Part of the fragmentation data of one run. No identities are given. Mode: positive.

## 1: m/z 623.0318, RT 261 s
m/z (Th)	intensity
289.9428	7
331.9518	9
351.9605	7
393.9700	20
413.9757	14
415.9708	15
455.9862	17
457.9821	6
475.9927	23
477.9885	36
540.0055	96
541.0075	10
558.0173	33
623.0325	100

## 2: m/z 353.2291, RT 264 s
m/z (Th)	intensity
133.1047	8
145.1054	8
147.0833	8
159.1217	7
202.1064	12
213.1690	12
229.1940	7
247.0844	16
269.1880	7
287.1995	10
290.2136	7
333.2009	9
351.2139	10
353.2262	100

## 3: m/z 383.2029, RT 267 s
m/z (Th)	intensity
138.0741	7
151.0772	10
153.0585	7
159.1154	7
209.0809	18
210.0892	30
211.0935	16
213.1657	11
229.0845	8
253.1641	8
259.1338	8
295.1155	100
296.1203	10
331.2138	11

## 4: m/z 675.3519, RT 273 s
m/z (Th)	intensity
203.1107	5
217.0860	4
285.1503	4
313.1793	28
314.1809	5
331.1908	100
332.1930	13
345.1678	10
349.1992	4

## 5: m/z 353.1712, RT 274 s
m/z (Th)	intensity
105.0764	9
107.0884	8
121.1075	8
135.0785	7
145.1060	13
159.1230	10
173.1323	9
190.1766	7
201.1308	8
201.1647	10
227.1790	9
241.1937	8
269.1931	12
353.1710	100

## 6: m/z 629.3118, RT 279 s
m/z (Th)	intensity
187.0761	80
188.0795	6
199.0751	7
213.0942	6
227.1404	4
269.1544	16
315.1583	100
316.1611	19
317.1602	4

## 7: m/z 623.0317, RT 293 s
m/z (Th)	intensity
331.9532	12
351.9604	7
353.9562	4
393.9698	19
413.9749	11
415.9717	13
455.9874	17
457.9816	5
475.9932	20
477.9874	32
540.0053	87
541.0085	11
558.0162	30
623.0323	100

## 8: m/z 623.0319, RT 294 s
m/z (Th)	intensity
289.9445	6
331.9538	12
351.9590	9
393.9691	21
413.9762	15
415.9725	13
455.9872	21
457.9816	6
475.9937	22
477.9884	38
540.0054	98
541.0069	11
558.0162	35
623.0318	100

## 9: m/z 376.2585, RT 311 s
m/z (Th)	intensity
126.0587	1
208.1451	3
209.1295	16
210.1295	2
218.1298	5
219.1152	2
275.1756	8
292.2016	23
293.1866	16
294.1905	2
302.1859	30
303.1883	4
358.2477	3
376.2582	100

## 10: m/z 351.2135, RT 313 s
m/z (Th)	intensity
96.1012	3
180.1419	4
199.1454	4
207.1028	16
209.0513	4
211.0950	20
212.1003	4
215.0560	3
229.0748	5
233.1214	3
245.0729	4
246.0722	4
250.0691	3
351.2119	100

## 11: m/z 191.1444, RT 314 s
m/z (Th)	intensity
103.0560	8
105.0740	10
107.0543	100
108.0570	10
121.0690	42
128.0683	7
131.0500	7
132.0615	8
133.0682	14
134.0732	5
145.0659	10
146.0760	21
149.0977	5
161.0989	9

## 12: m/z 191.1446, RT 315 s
m/z (Th)	intensity
103.0571	10
105.0736	10
107.0548	100
108.0567	5
116.0620	7
121.0687	36
122.0728	12
132.0597	21
133.0665	12
133.1039	24
135.0833	14
146.0765	26
149.1012	7
161.1000	9

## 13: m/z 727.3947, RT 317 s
m/z (Th)	intensity
211.0648	14
217.0751	24
229.0746	65
231.0910	24
233.0717	16
241.0747	21
245.0694	15
247.0856	100
255.0909	17
259.0857	35
271.0851	25
273.1017	47
283.0853	16
383.1800	19

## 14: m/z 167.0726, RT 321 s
m/z (Th)	intensity
95.0549	43
96.0588	4
111.0473	10
121.0335	100
122.0361	16
123.0470	6
149.0616	10
150.0668	5
151.0769	9

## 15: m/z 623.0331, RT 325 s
m/z (Th)	intensity
289.9425	6
331.9542	13
351.9605	9
393.9691	21
413.9768	16
415.9722	15
455.9867	21
457.9818	5
475.9917	25
477.9893	41
540.0056	99
541.0105	11
558.0168	31
623.0326	100

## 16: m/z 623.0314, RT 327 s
m/z (Th)	intensity
289.9424	5
331.9536	11
351.9600	8
393.9695	21
413.9773	14
415.9734	14
455.9868	19
457.9823	7
475.9935	21
477.9894	37
540.0065	99
541.0085	11
558.0171	32
623.0330	100

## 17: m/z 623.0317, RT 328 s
m/z (Th)	intensity
289.9424	6
331.9529	10
351.9595	8
393.9696	20
413.9758	14
415.9717	11
455.9857	18
457.9821	5
475.9931	19
477.9886	36
540.0054	93
541.0078	11
558.0157	29
623.0313	100

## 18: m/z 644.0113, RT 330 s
m/z (Th)	intensity
282.2786	17
300.2894	24
301.2933	4
318.2995	100
319.3019	11
331.1935	6
335.2180	23
336.2154	3

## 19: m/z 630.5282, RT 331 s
m/z (Th)	intensity
282.2793	18
283.2795	6
300.2886	25
301.2884	6
318.2994	100
319.3017	19

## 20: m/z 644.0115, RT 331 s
m/z (Th)	intensity
282.2796	11
300.2882	20
318.2995	100
319.3035	18
331.1873	9
333.2003	6
335.2194	26
644.0154	5

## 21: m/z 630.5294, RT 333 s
m/z (Th)	intensity
133.1045	4
159.1210	5
161.0592	5
199.1492	4
264.2704	6
282.2818	24
283.2797	4
300.2863	38
301.2943	9
302.1760	4
318.2996	100
319.3047	27
320.3024	8
335.2170	8

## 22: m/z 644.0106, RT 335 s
m/z (Th)	intensity
119.0945	9
121.0741	9
145.1064	11
173.1022	8
188.0981	9
316.1947	10
318.2937	27
331.1883	100
332.1964	20
333.2034	52
335.2213	75
336.2311	12
461.1974	12
602.0124	13

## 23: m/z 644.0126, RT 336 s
m/z (Th)	intensity
107.0552	8
132.1058	7
161.1005	7
173.0994	7
217.0866	7
249.1075	7
318.3080	18
331.1856	100
332.1869	15
333.2009	44
334.2060	14
335.2153	37
351.2156	8
644.0212	8

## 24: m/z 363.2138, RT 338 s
m/z (Th)	intensity
107.0533	26
148.0760	21
153.0382	31
158.0621	11
159.0613	25
160.0802	14
176.0793	19
188.0728	21
217.0972	100
218.1036	58
245.0915	38
246.1039	25
269.1070	10
363.2168	30

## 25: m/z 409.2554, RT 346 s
m/z (Th)	intensity
113.0269	12
156.0454	6
169.0482	18
183.0651	15
202.1120	4
209.1156	4
225.1091	18
280.1670	18
281.1381	5
281.1654	9
321.1667	100
322.1700	19
323.1789	5
365.1649	7

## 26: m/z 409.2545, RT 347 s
m/z (Th)	intensity
97.0302	8
147.1218	7
156.0433	21
169.0495	50
183.0634	23
211.0899	9
225.1087	17
226.1103	6
239.1287	7
269.1360	8
280.1635	21
281.1353	100
282.1363	10
321.1655	27

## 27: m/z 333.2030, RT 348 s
m/z (Th)	intensity
99.0479	7
109.1113	8
225.0439	15
247.0832	9
267.2942	11
268.2994	15
270.2779	11
278.2855	20
279.2760	12
284.2943	25
296.2939	100
297.2938	8
314.3066	51
315.3125	10

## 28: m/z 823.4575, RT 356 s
m/z (Th)	intensity
102.0609	7
128.0764	6
256.1297	8
257.1140	100
258.1177	25
266.1494	7
284.1616	22
342.1999	20
369.2136	16
370.1953	88
371.2009	14
454.2595	6
455.2505	68
456.2538	13

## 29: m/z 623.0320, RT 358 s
m/z (Th)	intensity
289.9430	7
331.9545	11
351.9604	10
393.9696	20
413.9766	14
415.9738	13
455.9874	19
457.9815	7
475.9933	22
477.9885	43
540.0068	99
541.0064	12
558.0166	32
623.0323	100

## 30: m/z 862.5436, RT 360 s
m/z (Th)	intensity
104.1123	28
184.0749	4
300.1528	5
459.2462	63
460.2498	16
461.2446	3
496.3365	4
518.3212	100
519.3256	25
520.3270	4

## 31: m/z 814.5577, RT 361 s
m/z (Th)	intensity
104.1128	34
146.9839	6
313.2702	4
459.2462	100
460.2496	23
461.2503	4
518.3206	89
519.3217	24
520.3247	3

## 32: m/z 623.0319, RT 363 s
m/z (Th)	intensity
289.9419	6
331.9526	11
351.9582	9
393.9694	22
413.9764	13
415.9708	14
455.9854	20
457.9809	7
475.9933	19
477.9891	38
540.0051	100
541.0101	11
558.0159	34
623.0319	95

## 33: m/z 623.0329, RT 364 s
m/z (Th)	intensity
211.1452	8
324.2282	10
331.9526	10
351.9577	7
393.9697	22
413.9760	13
415.9713	13
455.9870	18
475.9930	17
477.9887	34
540.0055	90
541.0096	11
558.0164	33
623.0315	100

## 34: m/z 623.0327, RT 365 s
m/z (Th)	intensity
183.1501	9
211.1450	20
324.2278	29
331.9532	12
393.9702	21
413.9757	14
415.9718	13
455.9856	17
475.9910	21
477.9884	41
540.0059	94
541.0074	11
558.0184	30
623.0320	100

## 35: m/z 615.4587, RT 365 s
m/z (Th)	intensity
301.2148	15
319.2226	100
320.2290	22
321.2274	4

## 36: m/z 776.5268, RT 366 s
m/z (Th)	intensity
184.0751	1
339.2885	1
368.2468	1
369.2534	1
389.2605	1
409.2679	1
461.3097	1
462.2946	1
480.3140	1
483.3085	1
522.3603	1
758.5120	1
774.5106	2
776.5248	100

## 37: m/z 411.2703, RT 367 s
m/z (Th)	intensity
113.0210	4
139.0461	4
156.0426	26
157.0975	5
169.0481	34
170.0585	4
177.1266	4
183.0636	9
239.0924	6
263.1266	6
281.1365	100
282.1392	8
393.2672	4
394.2594	6

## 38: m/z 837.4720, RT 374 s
m/z (Th)	intensity
142.0886	13
257.1153	12
266.1497	7
271.1286	100
272.1329	14
284.1634	9
356.2167	11
369.2136	13
370.1960	16
384.2120	80
385.2131	15
455.2539	8
469.2679	44
470.2683	12

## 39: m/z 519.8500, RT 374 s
m/z (Th)	intensity
118.1269	15
184.1709	22
212.1654	81
257.1244	15
269.1855	100
270.1900	15
271.1400	20
271.1764	14
299.1698	28
340.2590	21
356.1927	27
368.2545	49
369.2553	14
453.3066	19

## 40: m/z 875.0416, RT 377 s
m/z (Th)	intensity
296.1963	19
300.1564	35
381.2467	33
413.2369	54
498.2945	27
512.3069	100
513.3087	28
523.3206	19
608.3755	27
612.4069	55
613.4102	18
725.4201	36
824.4898	17
839.5397	23

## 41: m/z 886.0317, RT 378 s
m/z (Th)	intensity
282.1480	27
296.1985	17
300.1536	57
301.1656	13
381.2509	21
413.2393	66
498.2914	35
512.3062	100
513.2980	29
612.4093	20
634.3957	38
635.3824	16
725.4188	41
861.5145	26

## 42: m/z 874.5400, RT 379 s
m/z (Th)	intensity
184.0762	59
296.1966	46
355.1985	62
381.2486	47
399.2254	45
413.2420	50
440.2510	96
498.2938	97
512.3066	82
608.3776	52
612.4100	92
634.3918	100
667.3727	54
725.4204	62

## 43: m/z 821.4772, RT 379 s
m/z (Th)	intensity
142.0881	7
169.1048	5
257.1143	4
268.1675	17
269.1706	5
271.1292	100
272.1333	11
353.2148	13
356.2149	9
370.1959	6
384.2124	69
385.2163	17
469.2684	34
470.2662	20

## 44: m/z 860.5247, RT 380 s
m/z (Th)	intensity
256.1301	22
296.1964	23
355.1966	48
381.2493	40
440.2488	100
441.2496	20
509.3074	21
568.3072	20
612.4077	86
613.4058	28
626.4221	29
667.3765	58
668.3748	22
738.4135	22

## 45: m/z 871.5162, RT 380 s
m/z (Th)	intensity
256.1286	28
296.1976	43
355.1987	51
381.2493	45
413.2394	43
440.2527	84
498.2896	100
612.4075	47
634.3892	68
648.4096	85
649.4083	29
653.3665	28
725.4202	40
869.5831	73

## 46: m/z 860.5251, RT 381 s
m/z (Th)	intensity
256.1304	18
296.1963	23
355.1964	47
381.2476	33
440.2497	76
441.2520	23
442.2630	17
509.3076	24
626.4226	100
627.4252	33
653.3605	49
654.3643	21
724.3978	22
809.4520	30

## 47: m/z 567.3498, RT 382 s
m/z (Th)	intensity
101.0765	19
114.0931	5
142.0899	18
196.1431	4
197.1280	3
214.1590	8
242.1494	9
270.1451	100
271.1465	9
341.2227	4
383.2285	23
384.2301	4

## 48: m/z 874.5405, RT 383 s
m/z (Th)	intensity
184.0720	36
296.1979	29
300.1520	45
381.2434	38
412.2538	29
413.2371	39
498.2903	100
512.3079	28
523.3206	29
608.3784	30
612.4125	73
725.4116	64
824.4828	34
839.5364	32

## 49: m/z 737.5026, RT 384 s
m/z (Th)	intensity
123.1239	1
133.0940	2
158.0852	1
184.0742	1
186.0748	1
207.0989	1
271.1268	1
333.1952	1
371.2121	1
384.2127	2
421.2170	1
426.2738	2
735.4278	1
737.5010	100

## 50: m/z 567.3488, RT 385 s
m/z (Th)	intensity
101.0774	17
128.0748	24
196.1456	4
214.1623	6
228.1373	11
242.1495	5
252.1291	3
256.1300	100
257.1303	8
270.1468	4
271.1265	5
317.2096	4
369.2154	24
370.2204	3

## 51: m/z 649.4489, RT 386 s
m/z (Th)	intensity
166.0991	6
177.1266	58
178.1303	5
195.1000	7
195.1370	8
207.0997	7
221.1164	5
235.1308	7
319.2233	8
337.2339	100
338.2381	12
649.4507	53

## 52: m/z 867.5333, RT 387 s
m/z (Th)	intensity
256.1294	28
296.1963	23
355.1970	67
381.2480	36
440.2495	92
441.2524	24
442.2648	25
454.2647	27
509.3069	23
626.4248	100
627.4282	32
667.3791	73
668.3812	22
823.4668	27

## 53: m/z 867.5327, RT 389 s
m/z (Th)	intensity
256.1289	30
296.1953	34
355.1963	89
381.2469	56
440.2494	56
441.2567	25
442.2650	20
454.2690	48
626.4246	100
627.4263	34
667.3760	55
668.3853	23
738.4100	21
823.4695	21

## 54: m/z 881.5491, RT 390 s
m/z (Th)	intensity
300.1542	30
381.2483	22
412.2561	15
413.2378	50
498.2896	24
512.3058	100
513.3093	25
523.3233	17
608.3775	25
612.4056	43
613.4135	17
725.4191	18
739.4329	32
839.5347	20

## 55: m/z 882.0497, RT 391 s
m/z (Th)	intensity
296.1946	30
300.1549	44
355.1954	25
381.2452	32
412.2550	30
413.2427	55
498.2905	44
509.3119	26
512.3044	100
513.3094	31
612.4091	35
626.4241	32
639.3829	29
739.4343	39

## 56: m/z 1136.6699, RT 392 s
m/z (Th)	intensity
270.1454	14
355.1967	43
356.1990	9
440.2502	100
441.2511	23
568.3069	16
653.3621	67
654.3579	20
738.4153	84
739.4174	29
851.4982	20
852.5023	13
1033.6074	9
1136.6699	9

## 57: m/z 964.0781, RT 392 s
m/z (Th)	intensity
270.1454	7
355.1969	31
440.2499	36
441.2524	11
653.3610	30
654.3629	7
738.4126	32
739.4216	12
768.4988	23
769.5068	10
790.4787	100
791.4824	42
792.4857	10
851.5010	13

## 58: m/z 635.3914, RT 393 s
m/z (Th)	intensity
197.1319	12
199.1080	25
200.1125	9
207.1012	10
242.1544	8
270.1453	49
282.1808	28
299.1706	18
319.2231	100
320.2298	26
341.2029	17
355.1952	45
356.2006	8
440.2509	15

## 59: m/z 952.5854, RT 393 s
m/z (Th)	intensity
355.1983	23
374.2398	8
395.2597	13
440.2488	57
441.2511	10
568.3104	7
653.3590	31
654.3638	15
738.4161	32
739.4249	10
768.4993	100
769.5027	48
770.5030	13
851.5012	14

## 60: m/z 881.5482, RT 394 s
m/z (Th)	intensity
184.0749	34
296.1979	31
300.1553	28
381.2446	32
413.2375	61
454.2663	33
512.3080	100
513.3089	36
612.4078	61
613.4141	26
622.3975	20
648.4028	21
725.4134	34
853.5493	24

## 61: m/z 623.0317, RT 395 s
m/z (Th)	intensity
289.9412	7
331.9553	13
351.9575	9
393.9700	21
413.9757	14
415.9711	15
455.9856	20
457.9807	7
475.9923	26
477.9885	37
540.0049	100
541.0062	10
558.0157	30
623.0314	87

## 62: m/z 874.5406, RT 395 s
m/z (Th)	intensity
256.1293	20
296.1963	16
355.1972	47
356.2006	11
381.2486	26
442.2645	16
454.2656	100
455.2684	23
509.3073	13
626.4250	66
627.4282	17
681.3920	35
682.3940	15
837.4854	16

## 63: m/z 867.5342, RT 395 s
m/z (Th)	intensity
270.1453	33
296.1950	48
369.2121	90
381.2480	75
397.2380	38
454.2653	100
455.2649	29
496.3118	36
509.3057	36
612.4070	63
626.4219	76
667.3774	48
681.3951	39
738.4127	35

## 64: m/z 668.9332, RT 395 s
m/z (Th)	intensity
129.1062	19
212.1650	48
269.1843	85
270.1905	24
299.1660	18
340.2610	20
368.2535	100
369.2591	22
384.2192	18
453.3011	49
454.3041	29
470.2693	15
597.3306	21
622.0337	39

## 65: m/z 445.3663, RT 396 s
m/z (Th)	intensity
107.0911	33
109.1058	30
147.1195	34
159.1191	29
161.0996	34
173.0959	38
175.1141	68
191.1080	98
251.1805	27
269.1898	50
287.1993	98
409.3447	44
427.3560	100
445.3651	51

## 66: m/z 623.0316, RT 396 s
m/z (Th)	intensity
289.9398	6
331.9523	10
351.9595	7
393.9696	19
413.9744	14
415.9713	15
455.9871	17
457.9844	4
475.9917	20
477.9887	36
540.0055	94
541.0079	9
558.0167	30
623.0319	100

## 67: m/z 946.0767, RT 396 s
m/z (Th)	intensity
282.1807	26
341.1761	34
395.2632	20
440.2417	21
454.2642	31
667.3754	42
738.4093	15
752.4302	46
753.4265	24
768.4986	100
769.4859	98
770.4890	43
837.4879	33
838.4865	20

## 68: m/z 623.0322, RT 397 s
m/z (Th)	intensity
289.9413	8
331.9530	13
351.9584	9
393.9701	21
413.9773	16
415.9720	14
455.9869	22
457.9835	8
475.9919	23
477.9887	46
540.0054	100
541.0089	12
558.0153	35
623.0314	91

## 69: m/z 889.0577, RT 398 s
m/z (Th)	intensity
296.1963	19
300.1547	32
381.2495	25
413.2395	65
414.2397	20
498.2937	18
509.3108	20
512.3091	100
513.3079	42
608.3708	24
626.4250	39
736.4343	16
739.4328	27
853.5521	18

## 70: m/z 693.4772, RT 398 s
m/z (Th)	intensity
111.0830	3
121.1064	3
148.0939	3
184.0734	10
229.1457	5
253.1353	4
277.2173	3
279.2025	3
293.2240	4
317.2176	5
327.2002	3
348.2506	3
691.4269	4
693.4747	100

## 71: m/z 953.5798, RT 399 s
m/z (Th)	intensity
282.1813	12
355.1956	30
395.2617	10
440.2502	47
441.2536	12
524.3070	13
653.3604	30
654.3645	12
738.4143	38
739.4194	13
769.4822	100
770.4858	47
771.4879	11
851.4956	13

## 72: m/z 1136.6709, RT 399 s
m/z (Th)	intensity
355.1980	58
356.2002	11
440.2477	100
441.2512	24
568.3083	22
653.3611	76
654.3647	24
738.4152	90
739.4180	35
740.4294	9
851.4965	25
852.4991	14
938.5298	9
1136.6720	11

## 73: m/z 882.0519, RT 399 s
m/z (Th)	intensity
296.1974	24
300.1508	30
381.2513	27
413.2399	34
498.2941	100
499.2931	34
537.3376	16
612.4099	62
613.4075	28
622.3927	20
725.4208	52
726.4260	18
824.4951	18
853.5563	27

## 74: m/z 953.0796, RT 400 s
m/z (Th)	intensity
282.1802	17
355.1950	27
395.2677	9
440.2491	44
441.2535	11
652.3564	9
653.3674	28
654.3635	13
738.4113	35
739.4141	12
769.4843	100
770.4839	49
771.4847	13
851.5017	9

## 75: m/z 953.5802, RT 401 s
m/z (Th)	intensity
282.1802	11
355.1958	21
395.2645	8
440.2482	34
441.2511	7
523.3228	7
653.3631	26
654.3649	10
738.4150	32
739.4201	14
769.4822	100
770.4860	46
771.4871	11
851.5006	10

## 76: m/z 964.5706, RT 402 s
m/z (Th)	intensity
270.1435	7
355.1949	27
440.2485	30
441.2529	9
653.3616	25
654.3625	8
738.4146	31
739.4230	11
769.4818	20
770.4834	9
791.4659	100
792.4733	49
793.4732	13
851.5054	12

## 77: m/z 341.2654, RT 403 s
m/z (Th)	intensity
124.1158	4
133.0975	4
137.1370	5
166.0067	4
195.0760	5
207.1440	4
255.1493	5
283.2635	37
284.2675	9
311.2883	4
324.3560	5
341.2653	100

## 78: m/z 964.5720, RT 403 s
m/z (Th)	intensity
355.2024	46
440.2461	55
441.2492	21
653.3575	26
654.3708	23
738.4192	33
739.4149	28
769.4766	14
770.4822	12
790.4555	13
791.4655	100
792.4695	67
793.4897	16
851.4808	14

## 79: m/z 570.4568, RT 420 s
m/z (Th)	intensity
113.0778	6
133.0885	100
173.1368	7
177.1170	60
217.1540	5
221.1378	12
239.1477	5
249.1502	5
262.1524	5
265.1692	5
283.1706	10
327.1993	10
371.2253	39
372.2184	6

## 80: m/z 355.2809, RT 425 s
m/z (Th)	intensity
95.0940	8
111.1184	7
123.1201	6
125.1427	5
213.1560	6
285.1841	6
296.3281	22
297.3355	17
298.3625	7
336.3586	11
338.3707	36
339.3879	15
353.2493	6
355.2844	100

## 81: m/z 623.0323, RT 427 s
m/z (Th)	intensity
289.9428	6
331.9530	12
351.9588	9
393.9694	22
413.9773	15
415.9717	14
455.9859	21
457.9815	7
475.9930	23
477.9890	40
540.0052	100
541.0073	9
558.0165	33
623.0320	92

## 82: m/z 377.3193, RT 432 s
m/z (Th)	intensity
107.0874	8
135.1227	7
149.1383	8
157.1042	100
158.1080	7
159.1184	46
160.1250	9
171.1162	7
183.1208	10
195.1158	7
197.1346	6
211.1488	7
302.1945	6
377.3193	42

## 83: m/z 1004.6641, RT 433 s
m/z (Th)	intensity
524.3429	1
758.5151	7
759.5237	3
760.5238	1
944.6484	1
945.6360	1
1004.6663	100

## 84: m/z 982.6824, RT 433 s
m/z (Th)	intensity
213.1985	11
255.1699	27
270.2171	15
340.2580	37
346.2587	21
368.2532	100
369.2563	28
439.3302	9
467.3220	89
468.3243	29
516.3687	9
524.3420	79
525.3475	26
637.4258	22

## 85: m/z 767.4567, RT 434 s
m/z (Th)	intensity
184.0750	50
203.1773	6
267.1264	5
323.1465	10
433.2472	13
435.2314	24
436.2349	9
449.2535	7
561.3481	11
595.3419	11
596.3575	9
765.3921	7
765.5319	100
767.4559	7

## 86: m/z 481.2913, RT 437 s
m/z (Th)	intensity
355.2231	58
356.2283	13
373.2384	2
481.2909	100

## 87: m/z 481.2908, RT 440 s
m/z (Th)	intensity
123.1236	6
133.0672	7
173.1328	6
209.1175	7
212.1327	6
239.1576	7
256.3033	13
292.1692	6
349.1978	6
355.2213	81
356.2260	16
373.2470	6
441.3074	7
481.2883	100

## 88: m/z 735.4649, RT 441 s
m/z (Th)	intensity
263.1262	38
317.2066	36
333.2050	44
335.2185	72
389.2289	35
391.2438	39
407.2407	47
423.2369	60
463.2643	45
487.2654	100
517.3506	34
557.3425	34
575.3600	69
647.3761	72

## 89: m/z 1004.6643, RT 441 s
m/z (Th)	intensity
159.1264	1
211.1304	2
239.1773	1
277.2119	2
299.1706	2
301.1684	2
402.1992	2
459.2759	1
758.5201	7
759.5251	4
787.4730	1
845.4304	1
944.6300	2
1004.6672	100

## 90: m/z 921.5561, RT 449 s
m/z (Th)	intensity
135.1218	68
161.1384	76
219.1364	67
225.1062	79
273.1840	66
347.2102	71
421.2759	73
433.2187	85
435.2401	66
457.2532	73
627.3515	100
643.3790	79
645.3677	71
917.4939	66

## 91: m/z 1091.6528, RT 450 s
m/z (Th)	intensity
282.2726	9
300.2928	15
331.1796	7
517.2894	7
627.3521	9
666.6359	100
667.6426	75
668.6506	16
669.6531	7
739.4713	7
885.5029	7
933.5516	8
934.5563	11
1091.6482	32

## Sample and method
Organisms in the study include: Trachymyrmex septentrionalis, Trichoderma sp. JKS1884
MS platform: maXis
Treatment: PBS control
Time: day 0
Extract: dichloromethane:methanol 2:1
Material: fungus garden
Dataset: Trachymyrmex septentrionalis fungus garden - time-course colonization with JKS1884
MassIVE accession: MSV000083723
